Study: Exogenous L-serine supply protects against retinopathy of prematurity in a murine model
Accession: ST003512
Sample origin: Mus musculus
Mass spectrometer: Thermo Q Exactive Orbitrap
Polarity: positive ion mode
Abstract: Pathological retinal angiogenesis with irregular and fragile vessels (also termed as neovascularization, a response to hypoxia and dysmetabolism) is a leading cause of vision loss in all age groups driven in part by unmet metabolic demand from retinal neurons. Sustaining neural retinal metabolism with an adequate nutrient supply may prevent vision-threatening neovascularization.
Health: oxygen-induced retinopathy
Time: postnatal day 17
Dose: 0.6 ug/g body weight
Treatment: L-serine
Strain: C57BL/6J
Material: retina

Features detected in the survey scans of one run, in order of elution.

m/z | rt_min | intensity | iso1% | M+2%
74.061 | 11.35 | 2.4e5 | - | -
650.113 | 11.35 | 1.4e5 | - | -
80.050 | 11.35 | 1.3e5 | - | -
125.629 | 11.35 | 9.2e4 | - | -
615.153 | 11.35 | 6.9e4 | - | -
133.997 | 11.35 | 5.4e4 | - | -
961.653 | 11.35 | 4.8e4 | - | -
292.102 | 11.35 | 4.7e4 | - | -
960.653 | 11.35 | 4.5e4 | - | -
147.560 | 11.35 | 4.1e4 | - | -
626.580 | 11.35 | 3.6e4 | - | -
69.892 | 11.35 | 3.0e4 | - | -
130.022 | 11.37 | 2.1e5 | - | -
112.051 | 11.37 | 1.9e5 | - | -
253.039 | 11.37 | 1.5e5 | - | -
523.047 | 11.37 | 8.8e4 | - | -
125.919 | 11.37 | 7.3e4 | - | -
689.585 | 11.37 | 7.0e4 | - | -
102.074 | 11.37 | 6.1e4 | - | -
102.074 | 11.37 | 5.5e4 | - | -
393.076 | 11.37 | 4.8e4 | - | -
274.091 | 11.37 | 3.5e4 | - | -
115.539 | 11.37 | 3.0e4 | - | -
115.482 | 11.37 | 2.6e4 | - | -
79.533 | 11.37 | 2.3e4 | - | -
85.939 | 11.37 | 2.1e4 | - | -
324.058 | 11.39 | 1.0e5 | - | -
251.109 | 11.39 | 7.8e4 | - | -
252.143 | 11.39 | 7.8e4 | - | -
140.010 | 11.39 | 6.1e4 | - | -
88.459 | 11.39 | 5.7e4 | - | -
221.867 | 11.39 | 5.1e4 | - | -
636.098 | 11.39 | 4.5e4 | - | -
78.327 | 11.39 | 4.0e4 | - | -
109.015 | 11.39 | 4.0e4 | - | -
184.073 | 11.39 | 3.8e4 | - | -
310.112 | 11.39 | 3.6e4 | - | -
121.942 | 11.39 | 3.6e4 | - | -
87.717 | 11.39 | 3.3e4 | - | -
88.457 | 11.39 | 3.2e4 | - | -
88.399 | 11.39 | 3.2e4 | - | -
92.170 | 11.39 | 2.4e4 | - | -
518.091 | 11.41 | 2.1e5 | - | -
198.088 | 11.41 | 1.8e5 | - | -
759.115 | 11.41 | 1.5e5 | - | -
774.133 | 11.41 | 1.2e5 | - | -
80.964 | 11.41 | 1.1e5 | - | -
131.047 | 11.41 | 9.6e4 | - | -
78.358 | 11.41 | 7.7e4 | - | -
215.138 | 11.41 | 7.4e4 | - | -
84.682 | 11.41 | 6.7e4 | - | -
171.076 | 11.41 | 6.0e4 | - | -
574.812 | 11.41 | 5.9e4 | - | -
768.120 | 11.41 | 5.2e4 | - | -
827.727 | 11.41 | 5.1e4 | - | -
762.113 | 11.41 | 4.7e4 | - | -
92.047 | 11.41 | 3.8e4 | - | -
226.455 | 11.41 | 3.7e4 | - | -
684.064 | 11.41 | 3.7e4 | - | -
689.087 | 11.41 | 3.5e4 | - | -
634.593 | 11.41 | 3.5e4 | - | -
86.821 | 11.41 | 2.9e4 | - | -
82.953 | 11.41 | 2.6e4 | - | -
78.389 | 11.41 | 2.1e4 | - | -
130.023 | 11.43 | 2.3e5 | - | -
136.063 | 11.43 | 2.1e5 | - | -
634.102 | 11.43 | 1.9e5 | - | -
898.147 | 11.43 | 1.8e5 | - | -
398.088 | 11.43 | 1.6e5 | - | -
132.054 | 11.43 | 1.6e5 | - | -
130.077 | 11.43 | 1.2e5 | - | -
79.042 | 11.43 | 1.1e5 | - | -
398.032 | 11.43 | 9.3e4 | - | -
110.007 | 11.43 | 9.1e4 | - | -
835.640 | 11.43 | 8.3e4 | - | -
900.142 | 11.43 | 5.7e4 | - | -
884.131 | 11.43 | 5.6e4 | - | -
221.871 | 11.43 | 5.5e4 | - | -
69.893 | 11.43 | 5.2e4 | - | -
133.997 | 11.43 | 4.8e4 | - | -
100.646 | 11.43 | 4.4e4 | - | -
684.077 | 11.43 | 4.0e4 | - | -
698.098 | 11.43 | 4.0e4 | - | -
254.035 | 11.43 | 3.8e4 | - | -
152.037 | 11.43 | 3.5e4 | - | -
82.129 | 11.43 | 3.3e4 | - | -
273.017 | 11.43 | 3.3e4 | - | -
89.043 | 11.43 | 3.1e4 | - | -
67.615 | 11.43 | 3.1e4 | - | -
85.720 | 11.43 | 3.0e4 | - | -
323.332 | 11.43 | 2.8e4 | - | -
836.141 | 11.43 | 2.7e4 | - | -
69.327 | 11.43 | 2.5e4 | - | -
81.519 | 11.43 | 2.4e4 | - | -
107.060 | 11.43 | 2.3e4 | - | -
85.051 | 11.43 | 2.3e4 | - | -
79.924 | 11.43 | 2.3e4 | - | -
203.138 | 11.45 | 2.4e5 | - | -
167.048 | 11.45 | 1.6e5 | - | -
252.035 | 11.45 | 1.3e5 | - | -
131.081 | 11.45 | 9.2e4 | - | -
274.077 | 11.45 | 7.0e4 | - | -
78.359 | 11.45 | 6.0e4 | - | -
511.083 | 11.45 | 5.5e4 | - | -
88.460 | 11.45 | 5.5e4 | - | -
196.071 | 11.45 | 5.1e4 | - | -
898.647 | 11.45 | 5.0e4 | - | -
384.073 | 11.45 | 5.0e4 | - | -
827.739 | 11.45 | 4.7e4 | - | -
761.112 | 11.45 | 4.5e4 | - | -
630.071 | 11.45 | 4.0e4 | - | -
84.640 | 11.45 | 3.9e4 | - | -
279.576 | 11.45 | 3.9e4 | - | -
347.242 | 11.45 | 3.5e4 | - | -
83.790 | 11.45 | 3.4e4 | - | -
90.491 | 11.45 | 3.1e4 | - | -
107.991 | 11.45 | 3.0e4 | - | -
100.645 | 11.45 | 2.6e4 | - | -
67.008 | 11.45 | 2.6e4 | - | -
95.929 | 11.45 | 2.3e4 | - | -
84.031 | 11.47 | 2.2e5 | - | -
84.058 | 11.47 | 1.3e5 | - | -
249.107 | 11.47 | 9.8e4 | - | -
250.964 | 11.47 | 9.2e4 | - | -
102.036 | 11.47 | 5.9e4 | - | -
520.087 | 11.47 | 4.7e4 | - | -
78.358 | 11.47 | 4.4e4 | - | -
89.552 | 11.47 | 2.5e4 | - | -
264.068 | 11.47 | 2.4e4 | - | -
328.113 | 11.49 | 1.1e5 | - | -
174.075 | 11.49 | 1.0e5 | - | -
69.894 | 11.49 | 5.4e4 | - | -
105.954 | 11.49 | 5.2e4 | - | -
173.091 | 11.49 | 4.9e4 | - | -
462.152 | 11.49 | 4.3e4 | - | -
82.066 | 11.49 | 2.3e4 | - | -
69.919 | 11.49 | 2.2e4 | - | -
185.164 | 11.52 | 9.0e4 | - | -
199.180 | 11.52 | 8.9e4 | - | -
126.099 | 11.52 | 7.2e4 | - | -
268.103 | 11.52 | 3.2e4 | - | -
148.028 | 11.54 | 1.7e5 | - | -
139.055 | 11.54 | 1.6e5 | - | -
245.079 | 11.54 | 1.5e5 | - | -
233.112 | 11.54 | 1.4e5 | - | -
495.108 | 11.54 | 9.2e4 | - | -
204.995 | 11.54 | 3.2e4 | - | -
107.066 | 11.56 | 2.0e5 | - | -
114.066 | 11.56 | 8.9e4 | - | -
423.078 | 11.56 | 3.5e4 | - | -
587.086 | 11.56 | 3.3e4 | - | -
102.037 | 11.56 | 3.3e4 | - | -
620.122 | 11.56 | 3.2e4 | - | -
105.045 | 11.56 | 2.7e4 | - | -
356.040 | 11.56 | 2.3e4 | - | -
171.137 | 11.56 | 2.1e4 | - | -
349.053 | 11.58 | 1.8e5 | 15 | -
530.022 | 11.58 | 1.6e5 | - | -
255.063 | 11.58 | 1.5e5 | - | -
584.087 | 11.58 | 9.5e4 | - | -
422.034 | 11.58 | 8.7e4 | - | -
275.051 | 11.58 | 6.6e4 | - | -
290.019 | 11.58 | 4.7e4 | - | -
96.068 | 11.58 | 3.8e4 | - | -
121.063 | 11.58 | 3.7e4 | - | -
329.004 | 11.58 | 3.3e4 | - | -
194.032 | 11.58 | 3.0e4 | - | -
124.073 | 11.58 | 3.0e4 | - | -
474.068 | 11.58 | 2.7e4 | - | -
195.016 | 11.58 | 2.3e4 | - | -
497.115 | 11.60 | 5.5e4 | 33 | -
109.076 | 11.60 | 3.5e4 | - | -
171.089 | 11.60 | 2.8e4 | - | -
97.029 | 11.62 | 6.9e4 | - | -
146.026 | 11.62 | 3.1e4 | - | -
120.011 | 11.65 | 1.4e5 | - | -
113.107 | 11.65 | 1.1e5 | - | -
205.117 | 11.65 | 9.7e4 | - | -
187.107 | 11.65 | 8.6e4 | - | -
95.061 | 11.65 | 5.4e4 | - | -
126.102 | 11.65 | 4.6e4 | - | -
250.987 | 11.65 | 2.2e4 | - | -
428.036 | 11.67 | 2.2e5 | - | -
241.048 | 11.67 | 2.1e5 | - | -
174.087 | 11.67 | 1.9e5 | - | -
132.038 | 11.67 | 1.6e5 | - | -
132.094 | 11.67 | 1.4e5 | - | -
345.104 | 11.67 | 1.0e5 | - | -
229.117 | 11.67 | 1.0e5 | - | -
473.118 | 11.67 | 4.0e4 | - | -
186.112 | 11.67 | 2.8e4 | - | -
146.081 | 11.69 | 1.8e5 | - | -
105.954 | 11.69 | 6.4e4 | - | -
123.964 | 11.69 | 4.6e4 | - | -
298.052 | 11.69 | 3.8e4 | - | -
236.112 | 11.69 | 3.2e4 | - | -
132.964 | 11.69 | 3.1e4 | - | -
68.050 | 11.71 | 1.7e5 | - | -
469.104 | 11.71 | 9.8e4 | - | -
145.068 | 11.71 | 8.7e4 | - | -
